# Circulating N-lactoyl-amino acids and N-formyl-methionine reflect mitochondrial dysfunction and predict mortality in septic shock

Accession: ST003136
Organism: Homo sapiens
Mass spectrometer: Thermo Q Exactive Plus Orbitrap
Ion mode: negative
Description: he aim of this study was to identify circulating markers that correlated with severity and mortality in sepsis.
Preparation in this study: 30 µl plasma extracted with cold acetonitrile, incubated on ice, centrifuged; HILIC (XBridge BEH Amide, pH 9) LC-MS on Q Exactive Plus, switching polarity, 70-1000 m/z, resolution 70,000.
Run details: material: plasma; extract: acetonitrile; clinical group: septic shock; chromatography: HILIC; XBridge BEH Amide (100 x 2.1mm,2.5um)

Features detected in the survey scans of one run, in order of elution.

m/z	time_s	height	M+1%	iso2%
163.025	422	6.2e4	-	-
144.030	422	3.9e4	-	-
120.012	423	6.8e5	-	-
165.040	423	2.7e5	-	-
307.151	423	2.2e5	11	-
300.991	423	1.7e5	-	-
151.984	423	1.5e5	-	-
343.003	423	1.2e5	-	-
240.015	423	1.1e5	-	-
74.007	423	8.3e4	-	-
313.172	423	7.6e4	-	-
382.994	423	7.1e4	-	-
103.004	423	6.9e4	-	-
276.973	423	5.4e4	-	-
134.018	423	4.4e4	-	-
117.997	423	4.4e4	-	-
575.072	423	4.3e4	-	-
122.008	423	3.8e4	-	-
591.036	423	3.6e4	-	-
169.062	423	3.3e4	-	-
260.999	425	5.3e5	8	8
144.976	425	4.9e4	-	-
553.090	425	4.2e4	-	-
159.030	425	3.9e4	-	-
152.047	425	3.4e4	-	-
320.062	426	1.0e5	-	-
358.976	426	4.8e4	-	-
302.052	426	3.5e4	-	-
167.021	427	3.1e5	-	-
118.942	427	8.3e4	-	-
425.005	427	4.5e4	-	-
202.120	430	6.0e4	-	-
722.708	430	5.6e4	77	-
352.946	430	4.3e4	-	-
204.971	431	2.0e5	-	-
221.060	431	7.3e4	-	-
191.056	435	4.0e4	-	-
368.059	436	7.1e4	-	-
182.013	436	3.6e4	-	-
455.007	437	6.3e4	-	-
270.943	437	5.5e4	-	-
410.987	437	4.6e4	-	-
155.046	440	2.0e5	9	-
286.974	440	1.1e5	-	-
147.041	440	4.7e4	-	-
368.975	440	4.5e4	-	-
141.012	440	3.3e4	-	-
305.023	441	8.0e4	-	-
344.959	443	5.1e4	-	-
181.010	445	5.7e5	-	-
94.981	446	5.5e5	-	-
182.032	446	4.7e5	-	-
167.021	446	4.1e5	-	-
263.013	446	1.2e5	-	-
302.948	446	5.6e4	-	-
139.026	446	5.6e4	-	-
140.012	446	4.6e4	-	-
274.141	446	4.2e4	-	-
260.125	446	4.1e4	-	-
345.015	448	6.4e4	-	-
328.985	450	1.1e5	-	-
665.215	450	7.3e4	-	-
201.136	454	2.5e5	11	-
411.043	454	4.5e4	-	-
283.139	454	3.3e4	-	-
246.981	457	2.8e5	-	-
183.016	457	1.0e5	-	-
134.047	457	6.0e4	-	-
167.021	458	4.6e5	7	-
196.984	458	6.2e4	-	-
182.989	458	5.5e4	-	-
273.891	459	4.5e4	-	-
204.913	462	4.7e4	-	-
215.033	462	3.9e4	-	-
220.945	463	1.1e5	-	-
114.980	463	5.6e4	-	-
364.961	464	9.9e4	-	-
216.919	464	3.5e4	-	-
282.958	466	2.0e5	-	-
180.952	467	3.7e4	-	-
262.955	470	1.1e5	-	-
298.932	471	1.1e5	-	-
200.955	471	5.0e4	-	-
200.986	474	9.7e4	-	-
380.935	476	5.4e4	-	-
187.120	480	1.1e5	-	-
213.086	481	1.5e5	-	-
305.048	483	2.2e5	-	-
193.035	483	6.2e4	-	-
359.093	483	6.0e4	-	-
419.114	483	5.1e4	-	-
397.048	483	4.2e4	-	-
255.108	484	7.4e5	9	-
195.086	484	2.4e5	-	-
293.064	484	2.4e5	7	-
271.082	484	1.6e5	-	-
277.090	484	1.6e5	11	-
337.111	484	1.5e5	-	-
375.067	484	1.0e5	-	-
327.177	484	7.9e4	-	-
98.949	484	6.0e4	-	-
171.075	484	5.4e4	-	-
451.201	484	5.2e4	-	-
251.042	484	5.2e4	-	-
391.041	484	4.2e4	-	-
178.060	484	4.1e4	-	-
413.023	484	3.5e4	-	-
369.198	485	1.7e5	13	-
347.216	485	7.2e4	-	-
156.078	485	5.5e4	-	-
174.102	485	5.5e4	-	-
467.175	485	3.5e4	-	-
83.025	486	6.4e5	-	-
341.192	487	1.5e5	-	-
189.125	487	8.3e4	-	-
145.092	487	7.6e4	-	-
112.015	487	3.5e4	-	-
154.062	489	6.1e5	7	3
333.079	489	7.2e4	-	-
175.072	489	4.5e4	-	-
146.102	490	9.2e5	2	-
313.186	490	1.7e5	14	-
313.090	490	1.1e5	-	-
325.162	490	9.6e4	-	-
131.046	490	9.0e4	-	-
331.100	490	6.2e4	-	-
243.075	490	4.9e4	-	-
423.195	490	4.5e4	-	-
201.027	490	4.1e4	-	-
230.076	490	4.1e4	-	-
95.980	490	3.9e4	-	-
385.017	490	3.8e4	-	-
84.951	490	3.4e4	-	-
197.093	490	3.3e4	-	-
319.064	491	8.9e5	9	6
227.101	491	2.7e5	9	-
265.057	491	2.2e5	7	-
185.091	491	2.0e5	-	-
267.094	491	1.1e5	-	-
168.078	491	9.0e4	-	-
104.036	491	7.6e4	-	-
229.081	491	5.7e4	-	-
309.105	491	5.5e4	-	-
397.041	491	4.9e4	-	-
241.086	491	4.2e4	-	-
150.056	491	3.5e4	-	-
293.176	492	1.7e5	22	-
107.046	492	1.2e5	-	-
299.170	492	7.5e4	-	-
347.060	492	7.1e4	-	-
247.166	492	6.9e4	-	-
361.111	492	4.6e4	-	-
349.097	492	3.8e4	-	-
118.051	494	6.0e4	-	-
433.026	494	3.9e4	-	-
161.093	501	5.1e4	-	-
114.936	505	4.8e4	-	-
147.947	505	3.3e4	-	-
191.011	511	4.1e4	-	-
145.051	511	3.4e4	-	-
173.130	514	7.6e4	-	-
116.960	520	3.3e4	-	-
567.939	530	4.5e4	-	-
583.913	533	4.7e4	-	-
590.005	533	4.0e4	-	-
427.001	533	3.8e4	-	-
111.009	534	5.2e5	-	-
118.952	534	5.2e4	-	-
344.013	535	6.6e4	-	-
116.929	537	8.8e5	-	-
193.024	539	1.3e5	-	-
119.035	540	7.0e5	-	-
425.998	540	2.5e5	-	-
463.954	540	1.8e5	-	-
465.991	540	6.5e4	-	-
710.979	540	5.6e4	-	-
343.783	540	3.6e4	-	-
508.001	542	9.3e4	-	-
294.994	542	8.3e4	-	-
485.936	543	7.4e4	-	-
234.872	543	7.3e4	-	-
191.013	543	5.5e4	-	-
688.997	544	5.5e4	32	-
344.023	544	4.5e4	-	-
190.036	546	2.5e5	-	-
200.986	546	2.0e5	-	-
344.017	546	1.2e5	-	-
625.971	546	3.3e4	-	-
191.011	548	6.7e4	-	-
116.929	549	8.1e5	-	-
461.965	549	1.0e5	-	-
165.019	549	5.7e4	-	-
543.968	549	5.1e4	-	-
300.005	551	6.2e4	-	-
89.025	552	9.9e5	-	-
112.040	553	7.1e4	-	-
344.013	555	6.4e4	-	-
191.027	555	5.3e4	-	-
242.873	556	5.1e4	-	-
239.872	556	4.9e4	-	-
